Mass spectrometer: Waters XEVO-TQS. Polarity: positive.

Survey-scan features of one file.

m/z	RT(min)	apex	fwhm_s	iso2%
535.949	7.81	3.0e7	207	-
326.433	7.82	2.8e7	42	-
737.129	7.86	2.6e7	13	-
683.362	7.88	3.1e7	39	-
832.370	7.88	2.8e7	13	-
515.850	7.94	2.8e7	14	-
240.138	7.96	2.7e7	8	-
736.873	8.02	2.8e7	39	-
240.074	8.02	2.5e7	7	-
833.074	8.03	2.9e7	27	-
736.937	8.03	2.9e7	31	-
833.138	8.03	2.7e7	9	-
736.809	8.03	2.6e7	8	-
737.001	8.05	3.2e7	47	-
833.842	8.05	2.4e7	7	-
326.433	8.07	2.7e7	18	-
536.205	8.07	2.6e7	13	-
359.594	8.11	5.0e7	105	-
734.312	8.17	3.2e7	26	-
737.065	8.19	2.6e7	19	-
535.821	8.21	3.3e7	80	-
686.499	8.26	2.7e7	16	-
362.666	8.30	2.7e7	10	-
833.970	8.30	2.6e7	25	-
833.906	8.30	2.6e7	8	-
734.312	8.34	2.8e7	35	-
737.001	8.34	2.8e7	15	-
760.299	8.41	2.7e7	56	-
334.692	8.41	2.7e7	10	-
736.809	8.43	2.7e7	8	-
487.685	8.47	3.0e7	144	-
536.141	8.49	2.6e7	27	-
730.152	8.55	3.9e7	83	-
515.850	8.62	2.8e7	39	-
240.202	8.64	2.7e7	17	-
715.366	8.66	3.2e7	215	-
535.757	8.66	2.8e7	15	-
736.680	8.66	2.7e7	16	-
686.499	8.66	2.6e7	23	-
833.842	8.68	2.6e7	14	-
334.692	8.72	3.0e7	19	-
535.693	8.74	2.6e7	13	-
736.873	8.81	2.8e7	32	-
536.141	8.85	2.8e7	62	-
737.001	8.91	2.9e7	37	-
515.850	8.97	2.8e7	5	-
240.202	8.97	2.7e7	6	-
240.394	8.99	2.6e7	15	-
326.433	9.04	2.9e7	8	-
334.692	9.06	2.7e7	6	-
686.499	9.10	2.8e7	7	-
833.970	9.10	2.6e7	11	-
362.666	9.10	2.5e7	7	-
734.312	9.18	3.0e7	19	-
240.266	9.20	2.6e7	11	-
833.842	9.21	2.7e7	16	-
694.692	9.21	2.5e7	14	-
833.074	9.23	2.9e7	42	-
736.937	9.23	2.7e7	9	-
736.745	9.25	2.7e7	5	-
737.065	9.25	2.6e7	13	-
833.906	9.31	2.6e7	10	-
694.628	9.35	2.9e7	32	-
515.850	9.35	2.6e7	5	-
535.757	9.37	2.9e7	19	-
694.756	9.37	2.7e7	14	-
833.074	9.41	2.9e7	8	-
832.370	9.52	2.9e7	111	-
240.330	9.54	2.6e7	6	-
833.138	9.60	2.8e7	33	-
736.809	9.61	2.9e7	30	-
686.499	9.61	2.6e7	22	-
326.433	9.63	2.8e7	15	-
833.074	9.69	2.6e7	14	-
515.850	9.71	2.8e7	17	-
737.129	9.73	2.6e7	19	-
833.714	9.75	2.6e7	14	-
362.666	9.79	2.8e7	23	-
683.362	9.84	2.5e7	8	-
